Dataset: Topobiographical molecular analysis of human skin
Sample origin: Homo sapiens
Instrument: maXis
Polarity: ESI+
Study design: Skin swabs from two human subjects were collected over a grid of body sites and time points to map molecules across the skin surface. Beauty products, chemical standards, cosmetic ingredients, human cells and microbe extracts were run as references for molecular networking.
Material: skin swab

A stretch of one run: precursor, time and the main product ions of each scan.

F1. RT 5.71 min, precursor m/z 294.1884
109.100 ... 59%
112.034 ... 87%
121.101 ... 59%
137.126 ... 62%
142.118 ... 66%
149.094 ... 84%
157.043 ... 62%
161.057 ... 59%
188.050 ... 69%
189.159 ... 81%
219.169 ... 59%
237.160 ... 72%
262.203 ... 62%
275.179 ... 69%
277.208 ... 66%
279.227 ... 100%
292.141 ... 59%

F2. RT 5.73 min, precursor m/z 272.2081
90.053 ... 48%
91.055 ... 4%
95.083 ... 12%
96.087 ... 5%
97.098 ... 3%
99.117 ... 5%
109.099 ... 33%
110.102 ... 6%
113.130 ... 4%
123.115 ... 11%
165.162 ... 5%
183.172 ... 100%
184.175 ... 16%
218.099 ... 3%
238.067 ... 3%
244.099 ... 3%
254.210 ... 16%
257.268 ... 3%

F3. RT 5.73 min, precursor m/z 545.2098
105.033 ... 16%
177.087 ... 14%
201.112 ... 5%
272.220 ... 100%
273.223 ... 29%
379.201 ... 5%

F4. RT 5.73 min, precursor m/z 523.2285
101.057 ... 5%
105.032 ... 28%
111.041 ... 11%
123.042 ... 6%
129.052 ... 5%
177.089 ... 100%
178.093 ... 12%
201.110 ... 58%
202.111 ... 6%
273.165 ... 6%
377.193 ... 52%
378.197 ... 17%
379.201 ... 4%
395.204 ... 3%
401.213 ... 15%
402.223 ... 4%
505.241 ... 7%

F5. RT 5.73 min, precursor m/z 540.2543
101.057 ... 10%
105.032 ... 46%
111.043 ... 9%
123.044 ... 5%
129.055 ... 5%
177.089 ... 100%
178.092 ... 11%
201.110 ... 59%
202.113 ... 7%
272.220 ... 55%
273.225 ... 5%
377.193 ... 70%
378.196 ... 16%
395.204 ... 8%
401.215 ... 17%
402.220 ... 7%
505.239 ... 11%
523.252 ... 10%

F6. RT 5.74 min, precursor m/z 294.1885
118.990 ... 46%
119.051 ... 50%
119.088 ... 46%
133.098 ... 54%
139.075 ... 46%
153.027 ... 52%
154.040 ... 48%
159.113 ... 46%
165.121 ... 90%
169.124 ... 44%
177.128 ... 50%
189.156 ... 44%
191.105 ... 84%
209.192 ... 44%
223.126 ... 44%
275.156 ... 48%
276.226 ... 46%
277.222 ... 100%

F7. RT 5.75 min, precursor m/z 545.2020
95.085 ... 4%
127.074 ... 4%
138.136 ... 4%
153.087 ... 4%
177.091 ... 8%
197.152 ... 4%
254.203 ... 4%
272.219 ... 100%
273.222 ... 22%
277.092 ... 4%
323.214 ... 4%
337.100 ... 24%
413.254 ... 4%
487.295 ... 4%
499.496 ... 4%
507.348 ... 7%
528.328 ... 4%
543.313 ... 6%

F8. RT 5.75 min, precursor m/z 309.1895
99.077 ... 4%
110.035 ... 5%
113.094 ... 4%
123.042 ... 9%
124.049 ... 5%
125.091 ... 7%
130.072 ... 4%
133.100 ... 5%
193.120 ... 100%
194.125 ... 9%
209.063 ... 5%
223.129 ... 4%
247.207 ... 6%
254.077 ... 4%
273.184 ... 10%
275.196 ... 6%
291.196 ... 16%
293.211 ... 7%

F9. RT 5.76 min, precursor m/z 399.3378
105.031 ... 9%
109.098 ... 6%
189.994 ... 5%
234.093 ... 4%
272.265 ... 5%
289.067 ... 5%
296.292 ... 100%
297.294 ... 18%
312.843 ... 6%
321.279 ... 5%
330.843 ... 5%
354.014 ... 5%
363.258 ... 5%
371.178 ... 5%
379.325 ... 5%
383.167 ... 5%
383.334 ... 5%
397.206 ... 6%

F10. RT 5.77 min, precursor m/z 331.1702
105.032 ... 26%
106.036 ... 4%
128.077 ... 4%
149.058 ... 100%
149.091 ... 5%
150.064 ... 13%
152.119 ... 4%
165.061 ... 5%
175.149 ... 4%
204.079 ... 4%
213.086 ... 5%
238.107 ... 3%
296.127 ... 4%
311.224 ... 3%
313.297 ... 3%
315.172 ... 4%
329.171 ... 7%
329.210 ... 4%

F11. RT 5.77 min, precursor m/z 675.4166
105.031 ... 10%
105.069 ... 7%
149.056 ... 11%
163.073 ... 10%
177.086 ... 7%
243.097 ... 7%
303.230 ... 7%
335.208 ... 8%
337.101 ... 68%
338.108 ... 14%
348.221 ... 7%
364.938 ... 7%
365.132 ... 100%
365.181 ... 9%
366.131 ... 13%
555.196 ... 7%
639.427 ... 12%
657.415 ... 8%

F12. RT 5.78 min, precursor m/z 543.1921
110.068 ... 41%
132.059 ... 36%
211.152 ... 34%
261.107 ... 52%
337.101 ... 53%
400.705 ... 37%
401.242 ... 32%
407.720 ... 32%
466.774 ... 40%
480.468 ... 40%
498.488 ... 100%
507.394 ... 34%
507.504 ... 62%
509.305 ... 33%
521.502 ... 37%
524.348 ... 33%
540.713 ... 36%
541.325 ... 47%

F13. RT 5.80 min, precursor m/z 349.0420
103.052 ... 46%
105.034 ... 38%
135.101 ... 46%
149.060 ... 40%
173.048 ... 38%
183.956 ... 38%
202.105 ... 38%
211.094 ... 44%
231.130 ... 40%
237.215 ... 40%
238.227 ... 46%
244.080 ... 44%
291.180 ... 67%
307.093 ... 100%
322.296 ... 40%
325.115 ... 42%
341.123 ... 42%
347.247 ... 44%

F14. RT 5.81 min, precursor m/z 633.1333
105.033 ... 5%
163.077 ... 5%
199.058 ... 5%
294.180 ... 4%
307.091 ... 100%
308.093 ... 27%
309.176 ... 5%
311.175 ... 5%
327.079 ... 8%
337.101 ... 4%
338.123 ... 4%
349.058 ... 51%
350.064 ... 9%
351.065 ... 5%
365.139 ... 6%
367.060 ... 5%
397.682 ... 4%
509.226 ... 4%

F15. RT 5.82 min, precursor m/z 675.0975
111.042 ... 5%
163.072 ... 5%
192.151 ... 4%
207.118 ... 4%
211.109 ... 3%
226.170 ... 3%
278.149 ... 3%
327.075 ... 3%
328.076 ... 5%
329.081 ... 4%
337.100 ... 12%
349.058 ... 100%
349.203 ... 4%
350.061 ... 21%
365.133 ... 21%
415.723 ... 3%
639.426 ... 4%
655.419 ... 4%

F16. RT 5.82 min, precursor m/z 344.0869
105.032 ... 17%
152.060 ... 11%
163.073 ... 28%
164.078 ... 5%
168.058 ... 4%
215.025 ... 4%
327.075 ... 100%
328.078 ... 19%

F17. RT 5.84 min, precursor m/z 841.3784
97.065 ... 51%
121.094 ... 51%
129.051 ... 73%
165.104 ... 51%
201.110 ... 82%
301.197 ... 51%
353.236 ... 55%
359.218 ... 49%
363.208 ... 49%
397.249 ... 49%
403.213 ... 49%
423.198 ... 61%
441.210 ... 51%
610.352 ... 57%
664.352 ... 51%
674.372 ... 61%
695.360 ... 55%
802.438 ... 100%

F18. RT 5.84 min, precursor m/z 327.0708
95.089 ... 5%
149.055 ... 4%
151.072 ... 4%
152.059 ... 16%
153.059 ... 5%
163.108 ... 4%
168.055 ... 11%
174.088 ... 5%
215.025 ... 5%
233.033 ... 8%
247.891 ... 5%
266.191 ... 5%
266.220 ... 5%
275.192 ... 4%
285.287 ... 5%
293.204 ... 4%
325.201 ... 6%
327.075 ... 100%

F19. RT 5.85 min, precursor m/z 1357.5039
149.096 ... 28%
201.122 ... 28%
219.113 ... 32%
339.202 ... 23%
379.234 ... 23%
554.578 ... 23%
615.329 ... 24%
854.675 ... 23%
998.433 ... 29%
1118.467 ... 29%
1177.504 ... 46%
1237.515 ... 100%
1238.528 ... 44%
1239.508 ... 26%
1297.542 ... 74%
1298.563 ... 61%
1299.564 ... 39%
1353.620 ... 27%

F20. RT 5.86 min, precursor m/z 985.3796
93.033 ... 47%
185.134 ... 45%
195.118 ... 62%
197.136 ... 53%
202.133 ... 45%
221.133 ... 49%
224.141 ... 51%
258.133 ... 45%
292.110 ... 49%
363.229 ... 56%
487.295 ... 53%
671.440 ... 65%
685.315 ... 100%
782.713 ... 45%
786.261 ... 47%
865.375 ... 55%
866.378 ... 47%
982.454 ... 64%

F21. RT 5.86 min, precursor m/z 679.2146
127.112 ... 3%
183.027 ... 3%
187.143 ... 4%
266.090 ... 4%
305.127 ... 4%
308.704 ... 4%
319.187 ... 3%
337.103 ... 36%
338.108 ... 15%
365.133 ... 100%
366.138 ... 26%
367.138 ... 4%
381.033 ... 4%
444.227 ... 3%
511.116 ... 4%
531.195 ... 4%
668.915 ... 4%
677.323 ... 4%

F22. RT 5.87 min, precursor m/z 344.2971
97.102 ... 8%
105.032 ... 39%
111.118 ... 7%
114.058 ... 6%
120.086 ... 8%
145.062 ... 6%
155.064 ... 7%
163.073 ... 100%
164.076 ... 22%
165.079 ... 7%
181.082 ... 7%
184.969 ... 6%
191.174 ... 8%
212.144 ... 7%
247.165 ... 7%
283.265 ... 11%
284.250 ... 6%
297.305 ... 7%

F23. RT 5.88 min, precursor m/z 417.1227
142.082 ... 50%
160.914 ... 57%
225.113 ... 50%
233.227 ... 52%
273.025 ... 100%
283.151 ... 52%
307.169 ... 60%
308.170 ... 57%
309.826 ... 55%
324.147 ... 67%
340.701 ... 60%
385.267 ... 64%
397.158 ... 52%
397.249 ... 50%
401.214 ... 95%
406.187 ... 60%
415.250 ... 69%
415.307 ... 62%

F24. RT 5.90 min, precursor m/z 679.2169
333.194 ... 3%
337.103 ... 89%
338.106 ... 21%
339.110 ... 3%
365.134 ... 100%
366.137 ... 16%
367.136 ... 3%

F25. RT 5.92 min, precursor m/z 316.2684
105.033 ... 23%
106.035 ... 5%
106.085 ... 100%
106.986 ... 5%
107.088 ... 9%
149.058 ... 63%
150.060 ... 14%
163.962 ... 4%
167.067 ... 8%
175.013 ... 5%
181.026 ... 4%
211.207 ... 4%
233.193 ... 5%
255.111 ... 6%
255.229 ... 31%
256.233 ... 9%
257.233 ... 5%
298.271 ... 7%

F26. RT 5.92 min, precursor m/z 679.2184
105.068 ... 3%
125.093 ... 3%
163.074 ... 8%
335.186 ... 5%
337.103 ... 97%
338.105 ... 31%
362.129 ... 4%
363.125 ... 5%
365.134 ... 100%
366.136 ... 20%
367.139 ... 3%
472.236 ... 3%
508.242 ... 3%
510.294 ... 3%
677.330 ... 6%

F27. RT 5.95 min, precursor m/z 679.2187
337.103 ... 100%
338.105 ... 20%
339.109 ... 5%
365.134 ... 74%
366.135 ... 19%

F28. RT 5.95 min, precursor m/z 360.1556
105.032 ... 43%
106.035 ... 4%
163.073 ... 100%
164.077 ... 15%
165.082 ... 3%
321.106 ... 4%

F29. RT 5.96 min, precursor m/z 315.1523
105.031 ... 43%
106.035 ... 15%
149.058 ... 100%
150.060 ... 22%
155.041 ... 6%
169.098 ... 6%
173.100 ... 5%
177.089 ... 5%
195.048 ... 5%
204.051 ... 6%
221.977 ... 6%
243.205 ... 5%
253.004 ... 5%
268.232 ... 5%
281.188 ... 6%
286.187 ... 7%
288.097 ... 6%
313.159 ... 10%

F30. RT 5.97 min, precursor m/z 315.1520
105.032 ... 26%
106.035 ... 9%
117.001 ... 5%
149.057 ... 100%
150.060 ... 5%
167.077 ... 5%
175.009 ... 12%
177.087 ... 7%
193.078 ... 6%
230.086 ... 7%
262.122 ... 5%
272.065 ... 6%
279.226 ... 5%
281.111 ... 5%
286.857 ... 5%
297.200 ... 5%
313.164 ... 11%
313.230 ... 5%

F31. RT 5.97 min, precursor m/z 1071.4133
107.048 ... 53%
119.085 ... 60%
131.081 ... 84%
133.098 ... 53%
159.115 ... 56%
179.082 ... 53%
181.090 ... 53%
211.143 ... 70%
219.116 ... 86%
221.135 ... 63%
239.142 ... 53%
325.161 ... 53%
447.270 ... 65%
523.356 ... 63%
601.001 ... 56%
730.796 ... 67%
771.358 ... 100%
891.440 ... 53%

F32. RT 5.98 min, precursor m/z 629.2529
121.066 ... 9%
189.144 ... 10%
211.146 ... 10%
213.168 ... 9%
221.054 ... 10%
293.188 ... 9%
317.148 ... 9%
317.199 ... 11%
321.215 ... 9%
337.102 ... 100%
338.110 ... 32%
365.135 ... 12%
435.234 ... 10%
454.320 ... 9%
466.198 ... 10%
537.016 ... 9%
621.408 ... 9%
627.408 ... 12%

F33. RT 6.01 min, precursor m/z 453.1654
105.031 ... 13%
115.074 ... 38%
133.084 ... 9%
151.091 ... 10%
155.106 ... 9%
163.077 ... 9%
173.124 ... 9%
177.088 ... 100%
257.249 ... 9%
261.129 ... 9%
270.150 ... 12%
315.177 ... 19%
317.212 ... 14%
326.206 ... 11%
377.193 ... 21%
378.195 ... 9%
437.236 ... 10%
451.287 ... 10%

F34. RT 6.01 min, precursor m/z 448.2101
105.031 ... 33%
106.036 ... 18%
110.058 ... 9%
149.057 ... 46%
163.073 ... 100%
164.073 ... 14%
167.028 ... 9%
193.922 ... 8%
251.037 ... 9%
277.210 ... 8%
351.676 ... 8%
353.244 ... 9%
378.731 ... 9%
403.129 ... 11%
415.699 ... 8%
418.769 ... 9%
431.287 ... 9%
433.204 ... 14%

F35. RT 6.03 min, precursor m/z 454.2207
105.032 ... 16%
115.073 ... 33%
177.089 ... 100%
178.092 ... 17%
179.092 ... 4%
315.178 ... 23%
316.182 ... 3%
377.195 ... 12%
378.203 ... 4%
437.210 ... 3%

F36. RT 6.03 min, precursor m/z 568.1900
105.031 ... 47%
114.097 ... 9%
133.098 ... 9%
142.087 ... 11%
149.058 ... 100%
150.060 ... 9%
193.085 ... 78%
227.113 ... 10%
235.058 ... 11%
295.064 ... 11%
317.138 ... 9%
341.100 ... 63%
347.072 ... 10%
383.155 ... 9%
441.282 ... 10%
472.133 ... 9%
486.049 ... 9%
489.351 ... 9%

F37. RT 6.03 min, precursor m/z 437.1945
105.032 ... 24%
106.034 ... 4%
115.073 ... 35%
116.079 ... 4%
123.041 ... 3%
177.058 ... 4%
177.089 ... 100%
178.094 ... 11%
211.129 ... 4%
315.081 ... 4%
315.178 ... 16%
317.180 ... 5%
377.192 ... 8%
378.193 ... 8%
385.318 ... 4%
434.256 ... 4%
435.258 ... 7%
437.193 ... 4%

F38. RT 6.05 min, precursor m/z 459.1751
105.032 ... 59%
118.083 ... 44%
119.086 ... 27%
160.992 ... 29%
163.073 ... 100%
163.118 ... 31%
219.210 ... 29%
247.200 ... 30%
252.013 ... 42%
310.048 ... 47%
310.107 ... 42%
328.054 ... 30%
330.016 ... 34%
338.042 ... 44%
374.083 ... 28%
410.080 ... 28%
414.073 ... 36%
457.311 ... 27%

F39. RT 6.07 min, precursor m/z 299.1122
105.032 ... 25%
106.035 ... 3%
123.042 ... 6%
177.089 ... 100%
178.092 ... 12%

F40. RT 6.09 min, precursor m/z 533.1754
105.032 ... 17%
163.074 ... 12%
362.126 ... 100%
363.129 ... 10%
381.098 ... 7%
399.109 ... 10%
400.113 ... 3%
503.135 ... 13%
504.138 ... 4%
521.147 ... 4%

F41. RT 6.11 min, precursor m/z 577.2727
105.032 ... 38%
106.033 ... 7%
111.044 ... 7%
120.086 ... 4%
121.061 ... 8%
123.043 ... 9%
129.050 ... 5%
175.076 ... 4%
177.089 ... 100%
178.094 ... 17%
201.111 ... 6%
255.153 ... 8%
319.127 ... 5%
365.135 ... 11%
377.192 ... 16%
378.202 ... 8%
383.203 ... 5%
457.176 ... 5%

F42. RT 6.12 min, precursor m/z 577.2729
105.033 ... 85%
111.040 ... 26%
129.053 ... 22%
147.078 ... 16%
177.089 ... 100%
178.091 ... 28%
249.141 ... 16%
255.154 ... 22%
275.077 ... 23%
307.263 ... 17%
325.057 ... 16%
337.151 ... 18%
338.667 ... 16%
340.000 ... 20%
353.270 ... 17%
365.129 ... 37%
377.193 ... 25%
387.060 ... 19%

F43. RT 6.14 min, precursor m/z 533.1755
105.032 ... 13%
163.074 ... 10%
362.126 ... 100%
363.127 ... 12%
381.099 ... 7%
399.109 ... 11%
400.113 ... 3%
503.136 ... 14%
504.138 ... 5%
521.146 ... 5%

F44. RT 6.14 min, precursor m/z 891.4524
101.058 ... 19%
111.042 ... 50%
129.053 ... 38%
201.111 ... 100%
273.169 ... 77%
274.169 ... 20%
401.215 ... 48%
402.223 ... 24%
473.273 ... 65%
475.278 ... 19%
601.316 ... 66%
602.324 ... 18%
673.375 ... 61%
801.424 ... 70%
802.430 ... 31%
873.482 ... 76%
874.485 ... 40%
875.495 ... 19%

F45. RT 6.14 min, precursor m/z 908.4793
101.060 ... 29%
111.044 ... 77%
129.052 ... 81%
183.098 ... 47%
201.110 ... 100%
273.170 ... 49%
274.173 ... 34%
401.214 ... 95%
402.218 ... 38%
465.228 ... 32%
473.276 ... 49%
601.320 ... 61%
673.372 ... 52%
801.424 ... 40%
873.485 ... 51%
874.496 ... 32%
891.495 ... 35%
892.490 ... 30%

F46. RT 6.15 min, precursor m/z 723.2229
122.079 ... 4%
125.060 ... 4%
381.108 ... 100%
382.109 ... 13%
383.108 ... 27%
384.114 ... 4%
465.218 ... 3%
553.263 ... 4%

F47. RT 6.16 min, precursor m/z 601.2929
101.057 ... 18%
111.043 ... 39%
112.046 ... 9%
129.053 ... 15%
201.110 ... 100%
202.114 ... 25%
203.115 ... 4%
245.150 ... 4%
255.153 ... 6%
256.158 ... 6%
365.134 ... 21%
365.186 ... 5%
366.144 ... 5%
401.214 ... 13%
402.226 ... 5%
527.321 ... 4%
529.256 ... 6%
599.343 ... 4%

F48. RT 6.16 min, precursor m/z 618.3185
101.058 ... 6%
111.042 ... 23%
129.053 ... 7%
201.111 ... 26%
202.112 ... 4%
255.156 ... 4%
273.169 ... 3%
365.133 ... 5%
601.320 ... 100%
602.323 ... 34%
603.326 ... 12%

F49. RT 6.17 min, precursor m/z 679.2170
337.103 ... 32%
338.105 ... 15%
365.133 ... 100%
366.137 ... 17%
367.138 ... 5%

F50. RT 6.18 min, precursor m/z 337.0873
98.980 ... 51%
141.089 ... 60%
187.040 ... 44%
210.111 ... 49%
217.996 ... 44%
226.218 ... 44%
231.206 ... 47%
235.006 ... 47%
257.980 ... 56%
275.034 ... 51%
302.286 ... 47%
314.050 ... 42%
335.164 ... 100%
335.219 ... 44%

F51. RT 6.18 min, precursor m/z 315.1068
105.033 ... 44%
105.066 ... 6%
106.032 ... 9%
107.034 ... 6%
125.093 ... 6%
137.091 ... 6%
149.058 ... 100%
150.060 ... 9%
150.084 ... 7%
153.129 ... 6%
169.077 ... 6%
177.089 ... 23%
215.146 ... 6%
245.233 ... 10%
248.900 ... 6%
263.232 ... 6%
295.222 ... 11%
299.245 ... 6%

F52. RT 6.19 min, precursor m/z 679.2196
337.102 ... 38%
338.105 ... 10%
365.134 ... 100%
366.135 ... 29%
367.137 ... 6%

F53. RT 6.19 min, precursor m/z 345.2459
105.032 ... 44%
106.034 ... 6%
111.043 ... 4%
129.053 ... 10%
163.073 ... 100%
164.076 ... 16%
165.076 ... 4%
255.190 ... 8%

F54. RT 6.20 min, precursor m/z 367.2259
365.133 ... 100%

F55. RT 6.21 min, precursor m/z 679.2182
337.102 ... 54%
337.205 ... 4%
338.107 ... 8%
365.133 ... 100%
366.136 ... 29%
367.139 ... 6%

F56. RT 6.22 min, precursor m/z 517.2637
101.060 ... 100%
114.090 ... 48%
129.053 ... 87%
200.027 ... 63%
246.144 ... 52%
247.162 ... 48%
250.200 ... 63%
255.225 ... 54%
261.117 ... 52%
269.193 ... 65%
337.096 ... 61%
370.075 ... 54%
374.175 ... 91%
378.325 ... 50%
432.137 ... 48%
481.359 ... 98%
498.501 ... 50%
503.329 ... 50%

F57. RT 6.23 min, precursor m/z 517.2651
91.050 ... 75%
109.061 ... 69%
111.042 ... 72%
187.035 ... 84%
189.162 ... 69%
205.083 ... 78%
207.092 ... 69%
227.121 ... 69%
228.136 ... 69%
247.068 ... 78%
264.196 ... 72%
265.105 ... 84%
273.151 ... 69%
311.264 ... 75%
337.147 ... 84%
362.125 ... 72%
455.273 ... 72%
515.365 ... 100%

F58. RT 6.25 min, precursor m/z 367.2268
365.134 ... 100%

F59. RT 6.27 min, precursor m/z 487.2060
101.056 ... 71%
105.032 ... 66%
109.102 ... 63%
141.110 ... 61%
141.976 ... 74%
142.106 ... 58%
163.071 ... 100%
183.178 ... 82%
214.138 ... 63%
229.104 ... 66%
273.253 ... 61%
274.210 ... 63%
329.228 ... 61%
414.309 ... 61%
447.215 ... 66%
455.316 ... 71%
471.325 ... 61%
485.292 ... 87%

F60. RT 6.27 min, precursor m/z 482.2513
95.081 ... 9%
105.031 ... 8%
109.067 ... 9%
123.039 ... 15%
130.980 ... 8%
143.105 ... 100%
144.108 ... 13%
153.097 ... 8%
177.088 ... 42%
178.094 ... 9%
215.175 ... 8%
257.145 ... 8%
273.095 ... 8%
277.125 ... 10%
293.168 ... 8%
302.141 ... 10%
379.149 ... 8%
432.315 ... 8%

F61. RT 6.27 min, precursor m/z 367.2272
365.134 ... 100%

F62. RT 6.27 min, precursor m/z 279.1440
93.031 ... 10%
95.085 ... 3%
107.085 ... 3%
108.079 ... 3%
121.026 ... 12%
122.033 ... 5%
147.982 ... 3%
149.021 ... 100%
150.024 ... 22%
161.128 ... 3%
163.151 ... 3%
179.141 ... 3%
216.958 ... 3%
218.043 ... 4%
257.144 ... 3%
261.042 ... 3%

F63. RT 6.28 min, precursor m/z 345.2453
101.056 ... 4%
105.031 ... 63%
106.033 ... 12%
114.037 ... 4%
125.095 ... 4%
129.052 ... 7%
155.113 ... 5%
163.073 ... 100%
164.075 ... 16%
178.008 ... 4%
232.205 ... 4%
233.184 ... 5%
240.238 ... 5%
249.104 ... 5%
302.136 ... 8%
311.231 ... 5%
323.156 ... 4%
327.078 ... 4%

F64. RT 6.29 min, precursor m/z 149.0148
74.876 ... 4%
93.032 ... 9%
93.070 ... 6%
105.031 ... 24%
105.068 ... 5%
106.037 ... 6%
111.042 ... 5%
121.027 ... 100%
122.030 ... 4%
139.039 ... 6%

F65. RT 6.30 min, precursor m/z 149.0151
93.031 ... 20%
105.031 ... 37%
105.938 ... 12%
121.027 ... 100%
122.030 ... 10%
123.029 ... 13%
128.021 ... 11%
144.121 ... 10%

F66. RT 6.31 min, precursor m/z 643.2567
149.057 ... 4%
297.161 ... 4%
301.141 ... 5%
337.099 ... 4%
365.135 ... 100%
366.136 ... 27%
367.141 ... 4%
367.243 ... 23%
368.248 ... 4%
626.429 ... 4%

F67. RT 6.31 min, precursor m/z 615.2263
105.034 ... 3%
177.090 ... 6%
221.184 ... 3%
237.133 ... 3%
237.154 ... 3%
259.890 ... 3%
267.161 ... 3%
273.224 ... 3%
318.222 ... 3%
337.103 ... 100%
338.105 ... 33%
338.316 ... 3%
339.111 ... 13%
537.560 ... 3%
577.390 ... 6%
595.395 ... 9%
613.324 ... 4%
613.413 ... 4%

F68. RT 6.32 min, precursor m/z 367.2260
365.135 ... 100%

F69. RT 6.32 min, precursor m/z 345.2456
96.957 ... 5%
97.100 ... 5%
101.057 ... 12%
105.031 ... 45%
106.036 ... 8%
111.041 ... 6%
112.046 ... 5%
129.053 ... 47%
131.056 ... 5%
147.064 ... 5%
163.042 ... 5%
163.073 ... 100%
164.075 ... 14%
168.063 ... 6%
242.180 ... 5%
255.194 ... 21%
255.244 ... 5%
271.141 ... 5%

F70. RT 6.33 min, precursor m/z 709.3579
365.134 ... 100%
366.137 ... 33%
367.142 ... 6%
367.242 ... 22%
368.249 ... 4%
707.476 ... 3%

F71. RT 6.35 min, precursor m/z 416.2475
125.091 ... 5%
141.030 ... 6%
151.094 ... 27%
152.103 ... 5%
171.102 ... 4%
177.090 ... 7%
234.072 ... 4%
260.195 ... 5%
266.142 ... 5%
271.150 ... 6%
277.075 ... 5%
277.108 ... 5%
303.088 ... 5%
319.282 ... 100%
320.285 ... 22%
336.304 ... 5%
395.270 ... 5%
401.206 ... 5%

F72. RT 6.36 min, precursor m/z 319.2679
133.087 ... 26%
149.058 ... 32%
151.097 ... 100%
152.097 ... 27%
159.118 ... 30%
185.981 ... 27%
242.106 ... 38%
245.063 ... 27%
246.150 ... 32%
256.214 ... 36%
259.086 ... 27%
261.039 ... 28%
263.076 ... 28%
295.046 ... 31%
299.159 ... 28%
301.177 ... 27%
317.122 ... 28%
317.180 ... 26%

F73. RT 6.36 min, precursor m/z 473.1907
122.965 ... 42%
125.095 ... 44%
149.058 ... 100%
155.071 ... 49%
175.155 ... 38%
177.091 ... 75%
177.112 ... 44%
180.088 ... 47%
183.137 ... 38%
211.126 ... 42%
215.102 ... 40%
237.142 ... 40%
286.174 ... 42%
306.152 ... 40%
377.208 ... 42%
442.711 ... 42%
451.717 ... 40%
456.318 ... 51%

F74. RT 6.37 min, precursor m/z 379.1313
105.066 ... 60%
118.072 ... 66%
135.113 ... 63%
149.065 ... 54%
175.155 ... 74%
195.114 ... 54%
215.164 ... 66%
257.224 ... 57%
356.202 ... 71%
359.220 ... 74%
363.318 ... 54%
376.232 ... 100%
377.225 ... 86%
